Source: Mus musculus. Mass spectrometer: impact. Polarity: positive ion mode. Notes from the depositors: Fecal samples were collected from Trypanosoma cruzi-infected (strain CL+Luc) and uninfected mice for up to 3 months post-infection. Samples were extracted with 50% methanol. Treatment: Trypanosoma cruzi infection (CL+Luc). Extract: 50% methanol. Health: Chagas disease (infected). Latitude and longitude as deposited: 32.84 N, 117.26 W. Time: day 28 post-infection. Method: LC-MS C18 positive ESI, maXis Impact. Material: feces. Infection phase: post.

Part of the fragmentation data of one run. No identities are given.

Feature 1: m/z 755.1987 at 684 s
117.096=242
175.135=214
380.249=244
395.254=205
409.267=200
419.265=258
424.273=219
438.289=254
447.294=189
453.294=308
467.308=201
482.317=232
505.332=216
511.342=263
511.840=246
540.363=225
679.458=274
706.151=918
706.486=999
706.819=694
707.155=379
737.504=242

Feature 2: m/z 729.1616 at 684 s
706.152=842
706.487=999
706.821=736
707.155=335
707.490=145
707.826=48
711.221=21
725.496=49
725.823=42
726.161=43
726.493=37
726.825=20

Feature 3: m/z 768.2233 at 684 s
117.096=999
175.138=773
409.269=706
417.270=576
438.288=509
446.288=724
447.296=807
467.311=859
475.311=851
504.330=819
505.339=759
525.354=557
533.349=639
563.379=677
621.420=554
679.457=574
706.152=767
706.488=619
721.160=703
723.488=478
737.501=698
753.501=614

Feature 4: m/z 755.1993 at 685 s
117.097=268
175.136=316
380.249=216
389.251=265
395.256=206
409.270=223
424.276=277
438.291=285
447.293=214
453.297=363
467.314=300
482.317=340
482.817=240
496.334=218
511.337=282
525.352=210
540.359=208
679.460=237
706.153=740
706.488=999
706.819=677
737.503=224

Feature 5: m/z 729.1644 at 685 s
706.153=872
706.487=999
706.822=681
707.157=347
707.490=129
707.823=32
711.476=22
725.494=66
725.831=71
726.163=61
726.498=34
726.820=20
727.476=24

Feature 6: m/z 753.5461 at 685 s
117.097=233
175.137=211
389.252=237
419.266=212
438.288=233
447.296=211
453.294=259
467.315=275
477.307=183
482.320=311
496.330=183
496.834=180
505.335=183
511.339=302
679.463=211
706.155=653
706.487=999
706.822=561
707.159=248
709.480=216
737.505=212
750.512=191

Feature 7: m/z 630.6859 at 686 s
99.086=610
117.096=742
158.968=804
323.203=626
373.237=651
389.260=722
402.267=564
403.253=589
409.277=589
424.273=589
431.272=999
438.297=759
439.280=618
453.292=800
454.289=829
460.304=663
475.305=705
489.330=672
496.330=697
497.325=560
518.856=858
540.352=597

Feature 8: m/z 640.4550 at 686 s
117.096=701
313.204=458
371.248=452
380.250=577
389.256=596
409.268=730
438.291=903
438.796=717
447.286=580
454.291=570
467.310=999
489.327=506
496.331=852
505.332=567
511.336=458
525.355=881
534.339=695
541.348=570
547.373=769
555.369=455
563.366=615
621.413=682

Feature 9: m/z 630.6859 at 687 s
89.065=561
108.092=468
115.081=450
175.139=591
373.238=459
380.251=486
402.766=501
425.262=441
438.291=999
446.293=459
447.294=618
453.299=525
460.307=537
467.311=693
468.304=525
482.317=555
489.321=717
519.344=501
525.352=624
540.359=594
605.410=477
621.422=603

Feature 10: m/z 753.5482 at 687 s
117.096=350
175.137=409
380.252=307
389.253=269
395.259=358
419.265=301
424.275=359
438.291=357
447.292=368
453.295=426
467.313=310
482.317=429
496.332=374
505.333=313
511.338=381
525.351=264
563.376=321
706.157=799
706.486=999
706.822=613
707.157=290
737.507=367

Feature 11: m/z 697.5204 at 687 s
117.096=478
175.137=405
186.129=286
313.202=302
351.227=261
371.243=278
380.249=592
389.253=598
409.272=749
438.290=928
438.792=402
447.295=679
467.312=999
467.814=304
496.333=689
496.834=365
505.335=446
525.354=441
554.376=275
563.378=306
621.419=327
679.465=307

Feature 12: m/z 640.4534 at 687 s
117.096=425
349.184=390
380.248=417
389.255=956
402.262=522
409.266=724
431.288=538
433.278=382
438.291=999
447.273=436
448.300=369
467.307=576
483.305=393
496.336=638
496.840=509
505.328=638
518.344=377
525.357=660
525.854=371
554.379=452
563.361=660
621.418=401

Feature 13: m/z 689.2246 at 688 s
87.050=141
108.092=113
115.080=118
117.096=295
157.128=193
177.120=104
186.130=106
226.955=105
233.176=115
389.247=141
447.295=139
505.332=209
548.361=104
562.365=153
563.370=139
621.424=141
685.708=109
686.212=118
686.462=170
686.804=814
687.139=999
687.472=691

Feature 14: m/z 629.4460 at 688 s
81.038=658
158.970=479
313.205=479
374.231=485
402.263=664
425.266=527
431.276=737
432.269=766
438.291=709
446.289=517
453.293=523
460.306=610
467.311=878
483.312=571
489.321=724
496.335=747
496.837=648
525.358=999
554.373=507
570.367=546
599.394=511
629.444=533

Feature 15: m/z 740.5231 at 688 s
117.097=37
157.128=25
175.137=32
380.246=27
389.260=32
409.271=25
431.282=36
433.279=31
438.291=40
447.297=27
460.306=32
467.310=35
489.327=30
496.339=26
505.334=27
518.348=33
679.467=25
720.830=64
721.166=71
721.496=44
737.510=52
740.513=999

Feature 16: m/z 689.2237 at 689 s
99.086=135
117.097=168
133.092=183
175.138=299
389.255=168
417.268=127
447.293=195
482.314=123
483.320=125
496.335=130
505.338=201
548.359=171
555.373=194
563.381=130
577.371=163
621.423=156
679.459=130
685.462=193
685.713=301
686.810=735
687.141=999
687.479=630

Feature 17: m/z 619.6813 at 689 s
81.035=451
117.095=583
381.245=456
389.262=508
395.253=526
403.250=394
409.272=679
433.275=486
435.262=407
438.798=482
490.319=394
504.340=416
511.349=412
526.348=438
533.356=482
533.859=517
540.010=486
554.368=521
573.376=583
609.389=434
617.410=999
617.914=482

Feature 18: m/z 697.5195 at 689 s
117.096=579
175.138=362
186.130=362
351.229=365
371.246=326
380.251=770
389.254=734
409.271=999
409.774=410
438.292=994
438.792=521
447.296=714
467.314=949
467.814=425
496.333=734
496.836=351
505.335=429
525.354=592
554.374=445
621.422=377
678.456=367
679.466=386

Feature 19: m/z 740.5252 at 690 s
117.095=637
375.241=636
380.249=507
389.252=623
402.262=865
409.271=862
431.285=741
438.293=999
447.295=622
460.304=835
489.322=696
496.334=632
505.338=583
518.351=759
525.353=612
547.372=655
549.361=518
621.419=483
679.463=538
721.168=483
723.493=598
737.508=698

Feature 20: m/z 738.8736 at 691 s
117.096=999
157.125=519
175.138=905
389.256=568
409.271=712
431.288=546
438.292=855
447.297=564
460.309=698
467.315=798
489.329=595
496.334=761
518.347=802
549.369=524
679.463=736
720.836=526
735.501=581
735.843=604
736.495=756
736.745=609
736.995=913
737.245=547

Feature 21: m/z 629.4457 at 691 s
305.159=583
380.252=680
396.245=410
409.272=847
409.775=598
425.263=419
432.270=683
433.279=461
438.290=425
447.297=653
467.313=999
467.810=507
489.329=929
496.340=592
525.355=653
525.858=692
541.345=446
577.378=416
583.395=489
595.374=459
612.419=489
621.426=419

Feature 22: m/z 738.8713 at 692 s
117.096=821
175.137=652
380.251=533
389.253=584
402.264=522
409.269=678
431.282=896
433.278=637
438.290=713
460.305=705
467.314=781
489.326=893
496.337=652
518.345=999
547.365=633
563.379=580
621.421=596
665.447=535
679.460=640
736.493=736
736.742=810
736.992=748

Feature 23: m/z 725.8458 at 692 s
117.097=31
380.250=38
389.256=36
409.271=43
409.773=31
438.290=45
447.296=45
467.311=50
467.815=30
496.335=50
505.339=27
525.352=34
554.375=31
563.379=31
679.461=38
706.154=236
706.487=272
706.826=130
707.156=52
707.491=27
722.230=27
725.836=999

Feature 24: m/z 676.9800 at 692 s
99.086=480
115.079=446
175.137=556
409.274=466
410.263=521
424.277=643
438.290=653
446.289=500
447.292=426
468.306=413
497.321=956
505.325=471
519.334=443
525.352=403
526.341=591
533.349=471
541.351=416
613.405=496
656.444=431
674.459=788
674.705=999
675.457=556

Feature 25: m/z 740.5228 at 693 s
117.096=725
373.239=533
389.254=573
402.263=560
409.270=669
431.283=913
438.291=838
438.793=505
447.294=664
460.304=745
467.311=813
489.325=999
496.333=746
505.337=631
518.346=744
518.849=488
554.375=508
621.416=572
665.446=526
679.459=634
723.487=567
737.503=765

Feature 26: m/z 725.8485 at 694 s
117.095=258
380.250=230
389.253=223
409.269=375
409.771=254
438.291=508
438.793=244
447.295=390
467.313=466
467.815=279
496.332=405
496.837=193
505.339=292
525.353=315
554.375=224
563.379=277
621.422=279
679.463=379
706.154=999
706.488=958
706.822=605
707.153=251

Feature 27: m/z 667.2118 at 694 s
117.095=688
177.117=652
226.957=717
388.246=788
417.269=804
425.261=671
432.267=697
439.282=762
439.787=691
446.288=713
446.787=662
453.292=655
461.298=950
482.318=652
504.333=999
511.337=905
533.344=671
548.358=859
562.373=742
591.382=713
663.695=762
664.443=905

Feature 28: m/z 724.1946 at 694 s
117.094=258
175.137=262
380.248=306
389.253=268
409.271=495
438.293=504
447.294=393
467.310=532
467.815=283
496.333=420
505.333=379
525.353=267
554.376=289
563.379=255
621.422=264
679.459=391
706.155=477
706.490=539
720.827=478
721.163=999
721.499=592
721.829=285

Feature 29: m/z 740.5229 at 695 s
117.096=697
373.242=595
380.248=515
389.251=560
402.261=704
409.270=762
431.283=870
433.279=610
438.290=999
447.296=709
460.304=927
467.313=645
489.326=931
491.321=497
496.331=617
518.342=555
525.353=482
547.364=734
563.378=564
679.461=567
723.486=611
737.500=851

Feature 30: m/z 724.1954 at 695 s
117.095=389
175.137=420
380.249=495
389.252=519
409.269=732
438.291=867
438.791=462
447.295=778
467.312=709
467.817=340
496.332=609
505.336=520
525.354=775
525.855=377
563.378=429
621.420=476
679.461=644
706.156=409
706.484=491
720.829=404
721.165=999
721.495=635

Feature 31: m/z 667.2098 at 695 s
117.097=755
133.090=745
175.138=935
226.956=999
381.240=782
409.268=772
417.266=945
431.270=725
432.273=850
446.283=755
460.303=877
475.306=809
482.315=887
483.308=955
496.339=830
511.338=772
519.331=792
533.354=914
548.359=860
562.373=762
598.900=819
664.437=728

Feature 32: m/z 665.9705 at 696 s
99.086=546
117.095=496
175.140=478
226.956=726
388.244=541
410.266=491
417.266=458
438.282=546
446.293=456
453.303=949
461.294=476
467.311=806
475.313=508
482.821=493
490.317=801
526.345=606
533.343=551
583.394=478
663.440=999
663.696=781
663.947=538
664.207=503

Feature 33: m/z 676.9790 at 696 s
117.096=464
403.239=363
409.274=495
424.274=389
438.791=394
446.288=423
475.312=394
483.309=375
489.326=697
490.314=406
496.326=545
518.346=464
525.345=442
527.335=442
548.353=380
555.367=423
583.402=406
621.422=435
656.443=999
656.698=644
669.408=459
674.687=502

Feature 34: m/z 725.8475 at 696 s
117.096=514
175.136=393
186.128=366
380.247=493
389.253=581
409.269=999
438.288=772
438.789=442
447.293=767
467.311=920
467.812=361
496.332=859
496.834=526
505.336=574
525.353=728
554.373=469
563.377=484
583.395=359
621.422=554
679.461=684
706.149=427
706.484=425

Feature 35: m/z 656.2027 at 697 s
117.096=446
374.234=464
381.242=587
388.244=552
417.267=821
424.272=592
439.275=698
453.296=830
453.796=693
468.298=506
475.312=610
490.308=673
497.322=478
504.332=718
511.341=549
526.352=509
533.352=938
584.391=707
606.396=461
652.686=999
653.178=458
653.431=647

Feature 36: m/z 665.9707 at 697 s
117.095=883
133.091=877
175.139=643
389.251=627
395.252=615
432.274=593
438.792=758
446.287=852
447.291=999
467.312=802
475.309=637
482.313=627
490.319=624
496.329=655
496.830=746
497.323=914
518.347=709
525.342=599
576.382=580
663.432=786
663.938=771
664.443=584

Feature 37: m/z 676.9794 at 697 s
117.096=509
175.137=411
389.249=463
409.276=585
424.276=515
431.285=618
433.276=506
438.287=615
447.292=892
460.300=509
467.313=433
489.325=804
496.331=768
518.339=457
525.355=472
612.419=408
641.434=420
656.445=999
656.693=914
656.945=405
665.436=478
675.463=664

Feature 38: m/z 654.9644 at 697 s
89.065=329
388.243=367
424.266=318
446.290=560
453.300=371
475.313=487
497.319=365
504.323=450
511.339=354
519.332=329
562.367=347
562.875=318
584.387=332
591.386=314
606.403=369
651.690=310
652.199=373
652.439=498
652.682=999
652.939=701
653.189=325
653.432=367

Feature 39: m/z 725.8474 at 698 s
117.096=485
175.136=300
351.228=331
380.249=607
389.254=595
409.270=795
409.773=399
438.289=976
438.792=485
447.295=777
467.312=999
467.812=485
496.333=841
496.834=464
505.336=622
525.354=641
525.854=314
554.375=484
563.375=495
583.397=326
621.421=589
679.461=673

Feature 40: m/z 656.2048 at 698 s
133.092=546
359.224=581
388.247=696
403.259=556
410.261=642
417.272=999
424.275=683
446.288=690
453.296=693
467.322=571
468.304=709
482.314=757
497.315=654
504.331=878
518.344=616
519.339=654
526.349=632
533.352=763
540.356=715
591.389=594
652.933=645
653.428=587

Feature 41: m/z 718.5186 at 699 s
117.096=642
157.109=430
157.126=458
175.137=548
233.178=400
380.248=662
389.253=600
409.270=897
409.770=425
438.290=854
447.293=758
467.313=999
467.812=399
496.331=921
505.334=630
525.352=754
554.372=436
563.379=547
621.417=477
679.460=591
714.979=796
715.230=441

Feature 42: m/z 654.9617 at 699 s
133.089=519
380.247=577
419.265=583
424.275=938
431.282=536
482.318=794
490.316=641
511.339=507
519.331=600
540.357=577
541.356=533
562.874=533
569.374=688
584.389=600
598.407=507
651.440=519
651.702=592
651.944=615
652.187=595
652.442=999
652.689=800
652.930=557

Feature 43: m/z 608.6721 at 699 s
117.095=28
408.775=28
429.289=23
554.376=23
555.868=22
605.403=36
606.392=30
608.663=999

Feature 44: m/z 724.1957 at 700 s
117.096=469
175.137=298
313.202=316
380.250=511
389.253=515
409.270=774
409.772=331
438.291=894
438.793=424
447.295=795
467.312=999
467.813=466
496.331=795
496.834=507
505.338=642
525.354=617
525.854=312
554.376=460
554.876=346
563.377=495
621.423=603
679.462=891

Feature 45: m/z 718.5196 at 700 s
117.096=699
175.137=402
233.179=330
313.202=320
380.251=663
389.253=670
409.271=850
409.773=311
438.291=999
438.797=323
447.295=934
467.312=947
467.815=392
496.333=645
505.337=552
525.354=529
554.374=442
563.378=374
621.419=499
679.461=563
714.979=582
715.233=389

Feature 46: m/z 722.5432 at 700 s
117.096=428
175.137=360
351.228=312
380.249=546
389.255=499
409.271=839
409.772=302
438.291=999
438.793=354
447.296=639
467.313=931
467.814=458
496.333=712
496.835=435
505.338=558
525.354=589
525.856=355
554.375=445
563.378=452
583.396=377
621.421=521
679.461=663

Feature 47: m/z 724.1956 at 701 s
117.096=472
175.137=367
313.202=319
380.249=575
389.254=588
409.270=815
409.771=387
438.291=999
438.794=509
447.296=745
467.312=995
467.816=505
496.333=916
496.834=449
505.338=678
525.356=769
525.857=318
554.375=449
563.378=629
583.397=365
621.419=646
679.463=768

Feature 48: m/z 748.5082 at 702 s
725.500=942
725.836=999
726.171=712
726.504=297
726.835=121
727.177=39
727.500=22
744.839=43
745.184=42
745.509=41
745.842=36
746.169=35

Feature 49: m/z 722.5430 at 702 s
117.096=519
175.137=361
351.227=358
371.243=319
380.249=640
389.254=672
409.270=892
438.291=988
438.792=428
447.295=860
467.312=999
467.814=549
496.335=907
496.834=559
505.336=593
525.355=796
525.853=412
554.373=500
563.380=542
583.393=349
621.421=686
679.463=742

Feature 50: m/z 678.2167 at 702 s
380.253=436
389.251=405
402.262=697
409.270=783
431.278=416
433.268=453
438.294=883
460.307=470
467.314=999
496.336=944
496.833=484
520.332=635
525.350=886
549.844=440
554.376=402
578.364=398
583.901=560
613.412=409
665.422=553
669.399=405
675.454=467
675.950=416

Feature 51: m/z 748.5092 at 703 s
725.498=821
725.832=999
725.993=21
726.167=698
726.504=320
726.836=167
727.169=24
744.844=63
745.175=60
745.511=50
745.830=30
746.175=20

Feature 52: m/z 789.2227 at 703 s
99.084=377
175.138=319
186.127=412
380.253=363
438.291=370
446.289=381
467.314=345
475.309=474
496.335=477
504.328=680
505.332=382
533.853=579
562.372=465
563.376=322
591.393=403
621.413=395
725.498=999
725.833=665
726.176=365
740.174=376
740.506=755
740.843=500

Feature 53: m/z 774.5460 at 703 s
157.127=131
175.138=170
380.246=133
395.251=144
409.272=158
424.273=128
438.293=192
447.295=142
482.316=147
496.331=136
505.335=139
511.336=162
525.355=191
540.358=145
540.855=142
569.373=155
725.499=599
725.833=999
726.169=862
726.502=300
726.835=156
737.500=172

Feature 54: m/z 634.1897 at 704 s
89.066=249
158.968=367
226.954=720
333.187=206
417.265=438
431.275=191
438.291=215
438.785=202
453.793=251
475.306=329
504.333=204
525.363=189
533.345=312
540.356=307
562.373=193
562.872=204
569.879=221
576.888=198
630.676=327
630.938=419
631.403=999
632.409=204

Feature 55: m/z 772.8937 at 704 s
99.084=137
409.269=165
424.271=179
438.291=156
447.295=150
453.297=154
467.308=233
482.320=197
505.337=144
511.336=200
525.354=168
540.361=172
554.371=221
569.379=182
679.459=156
725.498=782
725.831=999
726.164=562
726.496=474
737.502=159
769.524=191
769.853=241

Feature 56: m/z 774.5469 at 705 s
389.252=160
395.252=148
419.261=187
424.276=230
438.289=175
453.290=238
467.309=234
482.316=213
482.820=169
496.332=215
511.333=275
525.350=200
540.361=177
569.375=146
709.466=148
725.498=728
725.830=999
726.167=564
726.500=317
726.834=201
737.494=173
767.521=239

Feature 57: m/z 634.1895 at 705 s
99.085=344
158.968=496
226.956=999
366.239=400
388.252=355
424.276=444
432.272=358
453.291=375
454.299=403
475.309=451
482.309=403
489.318=472
496.331=348
504.328=362
540.359=400
547.360=572
548.356=351
569.390=407
630.677=637
630.918=661
631.169=417
631.400=992

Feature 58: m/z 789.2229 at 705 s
175.136=449
186.126=381
388.244=533
409.272=575
409.772=381
438.287=444
446.290=436
446.788=364
447.291=371
453.293=514
467.316=683
475.308=471
504.329=648
533.350=559
562.369=407
620.404=340
725.504=924
725.833=999
726.159=579
737.499=368
740.511=494
740.838=390

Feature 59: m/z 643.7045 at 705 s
381.235=543
389.246=534
402.261=575
409.267=678
431.285=640
438.290=534
446.296=609
467.310=874
468.302=721
482.318=771
489.330=593
496.327=559
511.338=646
512.330=587
526.352=531
547.358=762
584.378=627
628.410=562
640.413=615
640.916=653
641.427=999
641.686=749

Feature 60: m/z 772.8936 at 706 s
157.127=157
366.239=161
409.272=178
424.273=189
438.290=175
447.296=220
453.296=227
467.313=218
482.316=274
482.821=234
505.331=156
511.337=232
563.379=218
621.416=190
679.460=201
709.473=139
725.499=763
725.830=999
726.165=646
726.500=339
737.505=138
767.510=158
